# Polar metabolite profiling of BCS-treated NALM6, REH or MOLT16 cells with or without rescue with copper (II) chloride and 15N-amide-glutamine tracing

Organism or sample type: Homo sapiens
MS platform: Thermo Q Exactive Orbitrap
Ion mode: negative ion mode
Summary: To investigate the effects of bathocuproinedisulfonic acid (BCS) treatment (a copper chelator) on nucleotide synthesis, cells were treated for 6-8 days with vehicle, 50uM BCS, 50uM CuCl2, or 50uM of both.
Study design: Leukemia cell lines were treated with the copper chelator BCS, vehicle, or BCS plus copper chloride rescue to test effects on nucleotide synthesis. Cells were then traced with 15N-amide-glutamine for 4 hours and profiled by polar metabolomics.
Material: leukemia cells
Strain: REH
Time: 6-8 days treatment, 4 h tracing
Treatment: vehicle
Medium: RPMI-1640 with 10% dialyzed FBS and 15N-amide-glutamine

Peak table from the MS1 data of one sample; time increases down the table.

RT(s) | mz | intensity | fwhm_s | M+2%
104 | 828.578 | 3.2e5 | 25 | -
104 | 862.555 | 3.0e5 | 10 | -
104 | 810.532 | 2.7e5 | 13 | -
104 | 742.541 | 2.6e5 | 9 | -
104 | 871.593 | 2.5e5 | 19 | -
104 | 813.551 | 2.3e5 | 10 | -
104 | 716.525 | 2.3e5 | 7 | -
104 | 894.589 | 2.1e5 | 7 | -
104 | 896.605 | 2.0e5 | 19 | -
104 | 790.544 | 2.0e5 | 12 | -
104 | 773.535 | 1.9e5 | 13 | -
104 | 892.572 | 1.8e5 | 16 | -
104 | 744.556 | 1.7e5 | 19 | -
106 | 325.185 | 1.1e6 | 8 | -
106 | 311.169 | 8.2e5 | 17 | -
106 | 265.149 | 8.1e5 | 7 | -
106 | 281.249 | 6.8e5 | 15 | -
106 | 297.154 | 3.7e5 | 6 | -
106 | 312.292 | 3.5e5 | 9 | -
106 | 339.200 | 3.4e5 | 8 | -
106 | 485.993 | 2.6e5 | 6 | -
106 | 269.249 | 2.2e5 | 16 | -
106 | 874.619 | 2.1e5 | 19 | -
106 | 226.007 | 2.1e5 | 9 | -
106 | 328.287 | 1.7e5 | 16 | -
107 | 123.058 | 6.9e5 | 21 | -
107 | 130.043 | 6.5e5 | 15 | -
107 | 118.043 | 4.2e5 | 22 | -
107 | 157.053 | 3.6e5 | 20 | -
107 | 186.080 | 2.7e5 | 12 | -
107 | 189.080 | 2.2e5 | 22 | -
107 | 116.027 | 2.0e5 | 12 | -
107 | 173.085 | 1.9e5 | 12 | -
107 | 146.074 | 1.9e5 | 18 | -
108 | 268.984 | 2.9e5 | 7 | -
110 | 422.771 | 1.5e5 | 10 | -
110 | 107.038 | 1.2e6 | 9 | -
110 | 121.054 | 7.3e5 | 21 | -
110 | 175.064 | 4.3e5 | 21 | -
110 | 164.048 | 3.0e5 | 7 | -
110 | 409.018 | 1.6e5 | 9 | -
111 | 347.035 | 2.3e6 | 9 | -
111 | 820.573 | 2.0e6 | 20 | 12
111 | 364.986 | 2.0e6 | 10 | 15
111 | 265.029 | 1.9e6 | 4 | -
111 | 180.014 | 1.3e6 | 10 | -
111 | 654.304 | 1.3e6 | 7 | -
111 | 276.988 | 1.2e6 | 4 | -
111 | 275.980 | 1.2e6 | 4 | -
111 | 408.981 | 1.1e6 | 9 | 24
111 | 391.025 | 8.6e5 | 4 | -
111 | 484.306 | 7.8e5 | 3 | -
111 | 260.993 | 7.2e5 | 11 | -
111 | 124.000 | 7.1e5 | 16 | -
111 | 259.985 | 7.1e5 | 4 | -
111 | 485.993 | 6.8e5 | 4 | -
111 | 806.593 | 6.4e5 | 17 | -
111 | 420.034 | 6.4e5 | 4 | -
111 | 224.003 | 5.6e5 | 9 | -
111 | 870.590 | 5.5e5 | 17 | -
111 | 279.161 | 5.4e5 | 3 | -
111 | 818.557 | 5.2e5 | 19 | -
111 | 185.970 | 5.2e5 | 10 | -
111 | 298.943 | 5.1e5 | 3 | -
111 | 212.003 | 5.0e5 | 10 | -
111 | 151.982 | 4.8e5 | 13 | -
111 | 131.038 | 4.6e5 | 12 | -
111 | 248.081 | 4.6e5 | 12 | -
111 | 210.042 | 4.5e5 | 10 | -
111 | 794.556 | 4.1e5 | 17 | -
111 | 763.562 | 4.1e5 | 28 | -
111 | 122.993 | 4.0e5 | 10 | -
111 | 168.968 | 3.9e5 | 12 | -
111 | 848.602 | 3.7e5 | 47 | -
111 | 854.594 | 3.4e5 | 19 | -
111 | 105.752 | 3.3e5 | 12 | -
111 | 94.754 | 3.1e5 | 12 | -
111 | 269.140 | 3.1e5 | 7 | -
111 | 394.007 | 3.0e5 | 4 | -
111 | 869.578 | 2.9e5 | 19 | -
111 | 179.019 | 2.9e5 | 12 | -
111 | 290.991 | 2.8e5 | 4 | -
111 | 108.005 | 2.8e5 | 10 | -
111 | 316.011 | 2.8e5 | 3 | -
111 | 337.013 | 2.8e5 | 4 | -
111 | 382.998 | 2.7e5 | 7 | -
111 | 767.545 | 2.7e5 | 20 | -
111 | 473.283 | 2.7e5 | 9 | -
111 | 237.125 | 2.7e5 | 6 | -
111 | 388.062 | 2.6e5 | 5 | -
111 | 239.130 | 2.5e5 | 9 | -
111 | 778.563 | 2.5e5 | 10 | -
111 | 423.223 | 2.5e5 | 10 | -
111 | 426.988 | 2.5e5 | 6 | -
111 | 257.990 | 2.5e5 | 10 | -
111 | 221.156 | 2.4e5 | 6 | -
111 | 866.557 | 2.3e5 | 17 | -
111 | 422.763 | 2.2e5 | 9 | -
111 | 236.106 | 2.2e5 | 9 | -
111 | 698.559 | 2.2e5 | 16 | -
111 | 536.507 | 2.1e5 | 9 | -
111 | 780.578 | 2.1e5 | 19 | -
111 | 341.061 | 2.0e5 | 6 | -
111 | 135.988 | 2.0e5 | 10 | -
111 | 241.218 | 2.0e5 | 15 | -
111 | 363.980 | 1.9e5 | 4 | -
111 | 856.607 | 1.8e5 | 13 | -
111 | 154.949 | 1.8e5 | 7 | -
111 | 804.579 | 1.8e5 | 10 | -
111 | 121.001 | 1.7e5 | 4 | -
111 | 193.161 | 1.7e5 | 6 | -
111 | 839.564 | 1.6e5 | 6 | -
111 | 225.011 | 1.6e5 | 4 | -
111 | 295.156 | 1.6e5 | 6 | -
111 | 341.005 | 1.6e5 | 7 | -
111 | 168.985 | 1.6e5 | 10 | -
111 | 410.002 | 1.5e5 | 9 | -
111 | 230.995 | 1.5e5 | 12 | -
113 | 447.136 | 4.8e5 | 16 | -
113 | 227.203 | 4.0e5 | 16 | -
113 | 305.020 | 2.3e5 | 7 | -
113 | 334.002 | 2.2e5 | 5 | -
113 | 423.229 | 1.9e5 | 9 | -
113 | 257.982 | 4.6e5 | 4 | -
113 | 277.181 | 2.3e5 | 13 | -
113 | 173.048 | 2.1e5 | 7 | -
113 | 560.056 | 2.1e5 | 7 | -
113 | 395.038 | 1.5e5 | 12 | -
114 | 107.026 | 1.7e5 | 10 | -
116 | 274.003 | 8.7e5 | 4 | -
116 | 258.008 | 4.9e5 | 6 | -
116 | 336.022 | 3.9e5 | 11 | -
116 | 205.161 | 3.6e5 | 25 | -
116 | 807.597 | 3.4e5 | 17 | -
116 | 393.023 | 3.4e5 | 12 | -
116 | 793.544 | 3.3e5 | 19 | -
116 | 228.023 | 3.3e5 | 3 | -
116 | 819.561 | 3.3e5 | 19 | -
116 | 872.602 | 2.6e5 | 12 | -
116 | 350.985 | 2.3e5 | 14 | -
116 | 751.551 | 2.1e5 | 6 | -
116 | 639.901 | 2.1e5 | 9 | -
116 | 424.030 | 1.8e5 | 10 | -
116 | 271.229 | 1.7e5 | 12 | -
116 | 185.156 | 1.7e5 | 28 | -
116 | 249.150 | 1.6e5 | 21 | -
116 | 764.565 | 1.6e5 | 26 | -
116 | 267.161 | 1.5e5 | 6 | -
116 | 386.075 | 1.5e5 | 6 | -
116 | 318.999 | 1.5e5 | 11 | -
116 | 551.958 | 1.5e5 | 14 | -
116 | 229.987 | 1.5e5 | 9 | -
122 | 456.975 | 3.3e5 | 20 | -
122 | 110.038 | 2.8e5 | 50 | -
122 | 349.978 | 2.7e5 | 20 | -
122 | 395.038 | 2.4e5 | 7 | -
122 | 584.358 | 1.9e5 | 19 | -
122 | 107.046 | 1.8e5 | 13 | -
122 | 458.971 | 1.8e5 | 15 | -
123 | 350.015 | 1.5e5 | 18 | -
123 | 157.125 | 1.4e6 | 31 | -
123 | 289.102 | 2.6e5 | 19 | -
123 | 233.156 | 2.2e5 | 44 | -
125 | 192.050 | 1.3e6 | 18 | -
125 | 333.092 | 8.9e5 | 24 | 6
125 | 171.141 | 4.0e5 | 41 | -
125 | 798.251 | 1.5e5 | 6 | -
126 | 165.042 | 2.4e5 | 53 | -
127 | 423.021 | 1.9e5 | 8 | -
127 | 279.045 | 1.8e5 | 22 | -
127 | 723.519 | 1.7e5 | 10 | -
127 | 872.603 | 1.7e5 | 34 | -
127 | 158.128 | 1.5e5 | 22 | -
127 | 556.327 | 1.5e5 | 18 | -
129 | 80.965 | 1.4e6 | 24 | -
129 | 212.013 | 3.0e5 | 22 | -
129 | 226.182 | 1.5e5 | 26 | -
130 | 391.287 | 1.0e6 | 19 | 4
132 | 242.177 | 1.8e6 | 21 | -
132 | 138.069 | 1.6e5 | 34 | -
133 | 457.055 | 4.3e5 | 12 | -
133 | 143.109 | 1.1e6 | 27 | -
133 | 197.997 | 2.2e5 | 16 | -
133 | 149.048 | 2.0e5 | 27 | -
133 | 166.064 | 1.9e5 | 28 | -
133 | 138.032 | 1.6e5 | 24 | -
133 | 139.053 | 1.6e5 | 32 | -
133 | 393.982 | 1.6e5 | 16 | -
135 | 135.069 | 1.7e5 | 18 | -
135 | 150.032 | 1.6e5 | 27 | -
136 | 394.966 | 7.5e5 | 13 | -
136 | 257.982 | 4.8e5 | 4 | -
136 | 295.899 | 1.9e5 | 14 | -
136 | 186.080 | 1.5e5 | 34 | -
138 | 107.038 | 4.0e5 | 24 | -
138 | 129.094 | 3.6e5 | 21 | -
138 | 228.161 | 2.8e5 | 15 | -
138 | 312.056 | 2.3e5 | 16 | -
138 | 108.022 | 2.0e5 | 21 | -
139 | 153.024 | 2.2e5 | 15 | -
